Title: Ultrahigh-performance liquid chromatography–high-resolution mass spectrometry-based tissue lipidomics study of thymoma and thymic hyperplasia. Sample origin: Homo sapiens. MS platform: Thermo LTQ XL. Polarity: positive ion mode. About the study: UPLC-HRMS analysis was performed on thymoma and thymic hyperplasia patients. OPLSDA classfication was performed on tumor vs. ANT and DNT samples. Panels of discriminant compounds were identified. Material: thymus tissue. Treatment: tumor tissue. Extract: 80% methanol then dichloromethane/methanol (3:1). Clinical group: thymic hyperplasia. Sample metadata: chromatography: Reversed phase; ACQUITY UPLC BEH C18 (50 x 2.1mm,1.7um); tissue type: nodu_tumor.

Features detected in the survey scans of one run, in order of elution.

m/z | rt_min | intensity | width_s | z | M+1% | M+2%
275.278 | 6.84 | 4.9e3 | 15 | - | - | -
727.572 | 6.84 | 4.8e3 | 10 | - | - | -
868.536 | 6.84 | 4.8e3 | 10 | - | - | -
160.181 | 6.87 | 2.3e4 | 6 | - | - | -
200.024 | 6.87 | 1.5e4 | 12 | - | - | -
758.493 | 6.87 | 1.3e4 | 20 | - | - | -
384.330 | 6.87 | 8.6e3 | 14 | - | - | -
137.107 | 6.87 | 5.8e3 | 90 | - | - | -
404.312 | 6.87 | 5.5e3 | 18 | - | - | -
429.373 | 6.89 | 5.9e3 | 37 | - | - | -
238.095 | 6.89 | 5.0e3 | 19 | - | - | -
818.603 | 6.90 | 1.7e4 | 12 | - | - | -
887.561 | 6.90 | 8.5e3 | 11 | - | - | -
445.399 | 6.90 | 8.0e3 | 18 | - | - | -
194.117 | 6.90 | 7.2e3 | 11 | - | - | -
223.149 | 6.90 | 6.5e3 | 27 | - | - | -
383.335 | 6.90 | 5.6e3 | 84 | - | - | -
384.376 | 6.90 | 5.1e3 | 10 | - | - | -
759.662 | 6.90 | 4.9e3 | 16 | - | - | -
100.623 | 6.92 | 1.8e4 | 4 | - | - | -
338.331 | 6.92 | 1.1e4 | 7 | - | - | -
910.548 | 6.92 | 7.0e3 | 13 | - | - | -
632.524 | 6.93 | 4.6e4 | 10 | 1 | 40 | -
675.676 | 6.93 | 1.1e4 | 22 | - | - | -
637.479 | 6.93 | 8.2e3 | 9 | - | - | -
168.123 | 6.93 | 5.6e3 | 35 | - | - | -
819.607 | 6.95 | 7.8e3 | 14 | - | - | -
797.586 | 6.95 | 7.2e3 | 10 | - | - | -
653.453 | 6.95 | 5.7e3 | 9 | - | - | -
930.605 | 6.95 | 4.5e3 | 9 | - | - | -
690.543 | 6.97 | 1.8e4 | 15 | 1 | 42 | -
909.544 | 6.97 | 1.4e4 | 10 | - | - | -
524.502 | 6.97 | 1.3e4 | 10 | 1 | 43 | -
925.510 | 6.97 | 6.5e3 | 10 | 1 | 51 | -
627.534 | 6.97 | 6.5e3 | 10 | 1 | 44 | -
384.372 | 6.97 | 6.1e3 | 27 | - | - | -
546.487 | 6.98 | 4.5e3 | 19 | - | - | -
187.047 | 6.98 | 4.4e3 | 46 | - | - | -
887.565 | 7.00 | 7.1e3 | 8 | 1 | 66 | -
750.545 | 7.00 | 6.7e3 | 12 | - | - | -
758.700 | 7.00 | 6.6e3 | 16 | - | - | -
760.610 | 7.01 | 5.8e3 | 21 | - | - | -
759.641 | 7.03 | 9.1e3 | 20 | - | - | -
767.702 | 7.03 | 5.0e3 | 9 | - | - | -
115.086 | 7.03 | 4.4e3 | 28 | - | - | -
758.527 | 7.05 | 2.1e4 | 6 | - | - | -
198.155 | 7.05 | 1.7e4 | 6 | - | - | -
152.071 | 7.05 | 1.3e4 | 7 | - | - | -
180.102 | 7.05 | 8.7e3 | 14 | - | - | -
759.508 | 7.05 | 7.4e3 | 9 | - | - | -
758.542 | 7.06 | 4.2e4 | 22 | 1 | 50 | 13
494.565 | 7.08 | 4.7e4 | 11 | 1 | 28 | -
762.527 | 7.08 | 3.7e4 | 13 | 1 | 41 | 11
718.593 | 7.08 | 3.3e4 | 10 | 1 | 20 | -
384.336 | 7.08 | 1.6e4 | 26 | - | - | -
784.627 | 7.08 | 1.2e4 | 9 | - | - | -
408.336 | 7.08 | 8.6e3 | 20 | - | - | -
719.629 | 7.08 | 4.9e3 | 12 | - | - | -
758.786 | 7.08 | 4.5e3 | 9 | - | - | -
758.673 | 7.09 | 1.0e4 | 6 | - | - | -
676.679 | 7.09 | 5.4e3 | 57 | - | - | -
769.692 | 7.09 | 5.3e3 | 29 | - | - | -
877.904 | 7.09 | 4.7e3 | 9 | - | - | -
886.578 | 7.11 | 1.9e4 | 10 | 1 | 45 | -
429.441 | 7.11 | 7.7e3 | 17 | - | - | -
758.496 | 7.12 | 1.3e4 | 4 | - | - | -
200.026 | 7.12 | 1.3e4 | 11 | - | - | -
788.555 | 7.12 | 9.8e3 | 10 | 1 | 62 | -
784.666 | 7.12 | 9.7e3 | 10 | - | - | -
190.106 | 7.12 | 5.0e3 | 21 | - | - | -
806.566 | 7.14 | 4.5e4 | 13 | - | - | -
784.620 | 7.14 | 2.6e4 | 17 | - | - | -
784.637 | 7.14 | 1.4e4 | 11 | 1 | 38 | 26
868.535 | 7.14 | 7.3e3 | 12 | - | - | -
784.478 | 7.14 | 5.6e3 | 8 | - | - | -
792.551 | 7.14 | 5.4e3 | 13 | - | - | -
698.512 | 7.14 | 5.2e3 | 16 | - | - | -
774.542 | 7.15 | 3.1e4 | 11 | 1 | 46 | 16
789.667 | 7.15 | 2.9e4 | 92 | - | - | -
822.539 | 7.15 | 1.2e4 | 8 | 1 | 44 | -
705.575 | 7.15 | 8.1e3 | 7 | - | - | -
411.769 | 7.15 | 7.9e3 | 15 | - | - | -
784.709 | 7.15 | 7.5e3 | 8 | - | - | -
784.461 | 7.15 | 7.1e3 | 8 | - | - | -
804.528 | 7.15 | 5.9e3 | 7 | - | - | -
784.485 | 7.15 | 5.5e3 | 10 | - | - | -
766.506 | 7.15 | 4.7e3 | 8 | - | - | -
784.553 | 7.17 | 3.1e4 | 12 | 1 | 40 | 17
758.607 | 7.17 | 2.3e4 | 10 | - | - | -
100.075 | 7.17 | 7.9e3 | 75 | - | - | -
388.393 | 7.17 | 4.6e3 | 41 | - | - | -
315.507 | 7.17 | 4.5e3 | 21 | - | - | -
785.619 | 7.19 | 1.5e4 | 15 | - | - | -
759.553 | 7.19 | 1.3e4 | 11 | 1 | 28 | -
784.530 | 7.19 | 1.2e4 | 8 | - | - | -
785.630 | 7.19 | 1.1e4 | 17 | - | - | -
575.476 | 7.19 | 5.7e3 | 11 | - | - | -
718.564 | 7.19 | 5.3e3 | 13 | - | - | -
784.654 | 7.20 | 1.3e4 | 14 | 1 | 51 | -
784.696 | 7.20 | 5.1e3 | 8 | - | - | -
144.065 | 7.20 | 5.1e3 | 72 | - | - | -
834.523 | 7.20 | 4.9e3 | 6 | - | - | -
838.557 | 7.22 | 2.1e4 | 11 | 1 | 50 | 35
881.592 | 7.22 | 1.1e4 | 11 | - | - | -
785.543 | 7.22 | 5.2e3 | 11 | - | - | -
385.340 | 7.22 | 4.9e3 | 8 | - | - | -
429.415 | 7.22 | 4.5e3 | 25 | - | - | -
747.573 | 7.23 | 2.5e4 | 12 | 1 | 27 | -
784.521 | 7.23 | 1.3e4 | 14 | - | - | -
758.527 | 7.23 | 8.6e3 | 11 | - | - | -
832.581 | 7.23 | 5.5e3 | 17 | - | - | -
151.096 | 7.23 | 5.3e3 | 12 | - | - | -
200.031 | 7.25 | 8.5e3 | 3 | - | - | -
912.593 | 7.25 | 8.0e3 | 10 | 1 | 47 | -
385.359 | 7.25 | 5.0e3 | 33 | - | - | -
880.588 | 7.27 | 2.2e4 | 13 | - | - | -
142.026 | 7.27 | 6.4e3 | 23 | - | - | -
906.605 | 7.27 | 4.9e3 | 11 | - | - | -
758.546 | 7.28 | 1.7e4 | 12 | - | - | -
200.028 | 7.28 | 1.0e4 | 14 | - | - | -
785.563 | 7.28 | 7.3e3 | 6 | - | - | -
796.583 | 7.30 | 5.6e4 | 12 | - | - | -
692.557 | 7.30 | 1.1e4 | 15 | 1 | 48 | -
766.551 | 7.30 | 1.0e4 | 8 | - | - | -
798.589 | 7.30 | 7.8e3 | 12 | - | - | -
430.416 | 7.30 | 4.9e3 | 10 | - | - | -
212.149 | 7.30 | 4.8e3 | 30 | - | - | -
296.186 | 7.31 | 4.6e3 | 11 | - | - | -
721.655 | 7.33 | 4.8e3 | 7 | - | - | -
384.362 | 7.35 | 1.2e4 | 5 | - | - | -
428.384 | 7.35 | 8.0e3 | 39 | - | - | -
273.254 | 7.35 | 6.2e3 | 71 | - | - | -
797.586 | 7.36 | 2.3e4 | 13 | - | - | -
614.176 | 7.36 | 1.3e4 | 11 | 1 | 39 | -
146.081 | 7.36 | 6.7e3 | 38 | - | - | -
743.600 | 7.38 | 7.8e3 | 7 | - | - | -
610.206 | 7.38 | 5.6e3 | 10 | - | - | -
130.122 | 7.38 | 5.4e3 | 6 | - | - | -
471.451 | 7.38 | 5.3e3 | 17 | - | - | -
443.420 | 7.38 | 5.3e3 | 80 | - | - | -
176.107 | 7.38 | 4.7e3 | 13 | - | - | -
568.565 | 7.39 | 1.1e4 | 10 | 1 | 45 | -
436.341 | 7.39 | 8.5e3 | 54 | - | - | -
384.370 | 7.39 | 7.1e3 | 14 | - | - | -
186.149 | 7.39 | 4.4e3 | 16 | - | - | -
103.122 | 7.41 | 3.2e4 | 56 | - | - | -
384.324 | 7.41 | 8.4e3 | 11 | - | - | -
443.395 | 7.43 | 3.1e4 | 81 | - | - | -
429.416 | 7.43 | 6.6e3 | 36 | - | - | -
429.453 | 7.43 | 6.2e3 | 9 | - | - | -
429.392 | 7.43 | 5.2e3 | 27 | - | - | -
822.599 | 7.43 | 5.0e3 | 15 | - | - | -
114.091 | 7.44 | 7.4e3 | 25 | - | - | -
787.608 | 7.44 | 5.7e3 | 12 | - | - | -
384.333 | 7.46 | 1.7e4 | 11 | - | - | -
742.655 | 7.46 | 7.0e3 | 6 | - | - | -
384.378 | 7.46 | 5.0e3 | 4 | - | - | -
718.574 | 7.47 | 3.0e4 | 19 | 1 | 29 | 9
742.623 | 7.47 | 1.1e4 | 9 | 1 | 44 | -
810.523 | 7.47 | 1.1e4 | 10 | - | - | -
754.618 | 7.47 | 9.1e3 | 44 | - | - | -
384.366 | 7.47 | 9.0e3 | 26 | - | - | -
742.504 | 7.47 | 6.5e3 | 11 | - | - | -
556.492 | 7.47 | 4.6e3 | 17 | - | - | -
133.105 | 7.47 | 4.5e3 | 43 | - | - | -
764.555 | 7.49 | 2.4e4 | 12 | 1 | 44 | -
185.646 | 7.49 | 6.0e3 | 13 | - | - | -
141.113 | 7.49 | 5.7e3 | 6 | - | - | -
791.571 | 7.49 | 5.2e3 | 18 | - | - | -
613.185 | 7.51 | 1.0e4 | 6 | - | - | -
780.529 | 7.51 | 8.3e3 | 12 | - | - | -
151.035 | 7.52 | 1.1e4 | 28 | - | - | -
862.578 | 7.52 | 8.9e3 | 10 | 1 | 62 | -
743.517 | 7.52 | 4.9e3 | 11 | - | - | -
742.599 | 7.54 | 2.5e4 | 14 | 1 | 51 | -
429.420 | 7.54 | 5.4e3 | 15 | - | - | -
826.487 | 7.54 | 4.6e3 | 12 | - | - | -
238.095 | 7.54 | 4.5e3 | 24 | - | - | -
151.061 | 7.55 | 1.9e4 | 55 | - | - | -
742.644 | 7.55 | 9.6e3 | 14 | 1 | 50 | -
742.627 | 7.55 | 9.1e3 | 8 | - | - | -
209.154 | 7.55 | 5.9e3 | 23 | - | - | -
794.640 | 7.55 | 5.7e3 | 10 | - | - | -
161.071 | 7.55 | 4.7e3 | 74 | - | - | -
158.081 | 7.55 | 4.7e3 | 17 | - | - | -
742.609 | 7.57 | 2.6e4 | 13 | 1 | 43 | -
768.688 | 7.57 | 1.7e4 | 32 | 1 | 24 | -
768.626 | 7.57 | 1.2e4 | 9 | 1 | 49 | -
742.515 | 7.57 | 8.8e3 | 13 | - | - | -
384.326 | 7.57 | 6.5e3 | 21 | - | - | -
429.393 | 7.57 | 5.9e3 | 26 | - | - | -
720.632 | 7.57 | 4.7e3 | 25 | - | - | -
572.487 | 7.59 | 2.2e4 | 11 | - | - | -
743.552 | 7.59 | 1.7e4 | 8 | 1 | 23 | -
200.032 | 7.59 | 1.1e4 | 5 | - | - | -
338.332 | 7.60 | 1.0e4 | 30 | - | - | -
384.356 | 7.62 | 2.2e4 | 32 | 1 | 25 | -
198.156 | 7.62 | 1.6e4 | 15 | - | - | -
742.613 | 7.62 | 1.2e4 | 9 | - | - | -
769.560 | 7.62 | 6.0e3 | 29 | - | - | -
